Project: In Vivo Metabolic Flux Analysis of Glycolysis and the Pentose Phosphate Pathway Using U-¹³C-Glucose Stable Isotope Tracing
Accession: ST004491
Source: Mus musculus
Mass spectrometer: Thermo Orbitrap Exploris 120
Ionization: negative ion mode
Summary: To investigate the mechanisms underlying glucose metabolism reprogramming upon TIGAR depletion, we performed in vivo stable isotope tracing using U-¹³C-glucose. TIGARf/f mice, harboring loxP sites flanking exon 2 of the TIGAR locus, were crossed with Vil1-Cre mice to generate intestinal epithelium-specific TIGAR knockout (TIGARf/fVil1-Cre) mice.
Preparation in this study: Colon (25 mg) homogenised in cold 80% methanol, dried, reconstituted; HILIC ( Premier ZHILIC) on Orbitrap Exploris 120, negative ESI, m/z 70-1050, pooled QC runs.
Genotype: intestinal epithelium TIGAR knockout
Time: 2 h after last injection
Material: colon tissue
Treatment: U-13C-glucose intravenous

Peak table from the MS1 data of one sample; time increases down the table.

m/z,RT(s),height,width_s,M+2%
343.9130,241,2.4e5,2,-
430.9541,241,1.9e6,3,-
267.9463,241,1.0e6,2,-
243.9317,241,1.0e6,3,-
165.0054,241,7.6e5,2,-
537.0073,241,6.1e5,3,-
396.0060,241,5.5e5,2,-
264.9518,241,5.0e5,2,-
787.0367,241,4.3e5,2,-
249.9358,241,3.7e5,2,-
261.9422,241,3.4e5,2,-
266.0190,241,3.3e5,4,-
912.0508,241,2.9e5,2,-
137.8919,241,2.4e5,4,-
136.8917,241,2.2e6,3,-
71.0139,241,1.5e6,4,-
115.0037,241,1.4e6,3,-
411.9925,241,4.4e5,2,-
132.9002,241,4.2e5,2,-
365.9606,241,4.2e5,3,-
240.8708,241,3.9e5,4,-
225.9211,241,3.0e5,2,-
234.8721,241,2.8e5,4,-
237.8712,241,2.6e5,4,-
238.8701,241,2.4e5,4,-
89.0244,241,1.9e6,2,-
154.9442,241,1.3e6,3,-
135.8948,241,7.8e5,3,-
99.9258,241,6.5e5,4,-
245.9395,241,6.1e5,3,-
216.8538,241,4.6e5,2,-
141.9602,241,4.5e5,3,-
227.9366,241,2.9e5,2,-
805.9988,241,2.6e5,2,-
119.9761,242,8.2e5,2,-
227.9291,242,6.1e5,3,-
273.9422,242,4.8e5,3,-
110.9544,242,4.2e5,2,-
198.9340,242,3.4e5,2,-
127.0066,242,2.7e5,4,-
223.9326,242,2.3e6,3,-
874.0951,242,2.1e6,2,33
999.1097,242,6.3e5,2,43
206.9222,242,5.4e5,2,-
106.9808,242,4.0e5,2,-
121.9918,242,3.7e5,3,-
242.9450,242,3.6e5,2,-
432.9502,242,3.1e5,3,-
182.9391,242,2.4e5,2,-
749.0805,242,2.5e6,2,28
624.0659,242,1.9e6,2,24
429.9563,242,1.2e6,4,-
191.0197,242,9.8e5,3,-
431.9514,242,5.7e5,4,-
201.0710,242,5.3e5,5,-
554.9709,242,3.4e5,3,60
187.9115,242,2.9e5,2,-
128.9649,242,2.6e5,3,-
880.1499,242,6.4e5,2,32
1005.1648,242,3.1e5,1,-
162.8935,242,2.9e5,5,-
630.1208,243,1.2e6,2,25
81.9531,243,4.9e5,4,-
100.9336,243,4.1e5,6,-
80.9652,243,3.7e5,3,-
268.0939,243,3.3e5,2,-
230.9876,243,3.0e5,3,-
229.9874,243,2.3e6,4,-
202.0788,243,1.9e6,5,-
125.0045,243,1.2e6,3,-
203.0866,243,1.2e6,5,-
755.1353,243,8.7e5,2,18
119.9761,243,5.3e5,1,-
505.1062,243,1.4e6,2,13
886.2047,243,4.7e5,1,-
761.1902,243,3.0e5,2,-
185.0126,243,3.0e5,2,-
163.0612,243,2.9e5,2,-
380.0915,244,8.1e5,2,-
355.0022,244,3.6e5,3,-
191.0197,244,1.2e6,3,-
636.1753,244,4.6e5,2,-
111.0088,244,4.4e5,3,-
437.0088,244,4.2e5,3,-
511.1611,244,4.1e5,2,-
311.9945,244,2.7e5,4,-
773.2999,244,2.5e5,1,-
135.0299,244,1.6e6,2,-
103.0037,244,9.8e5,2,-
133.0142,244,4.5e5,5,-
212.0527,244,3.3e5,3,-
517.2160,244,3.0e5,2,-
147.0299,245,1.0e6,5,-
779.3547,245,6.0e5,2,-
140.9398,245,5.9e5,3,-
211.0394,245,5.3e5,2,-
648.2851,245,5.0e5,2,-
163.0248,245,4.7e5,5,-
436.0112,245,4.4e5,3,-
386.1463,245,4.3e5,2,-
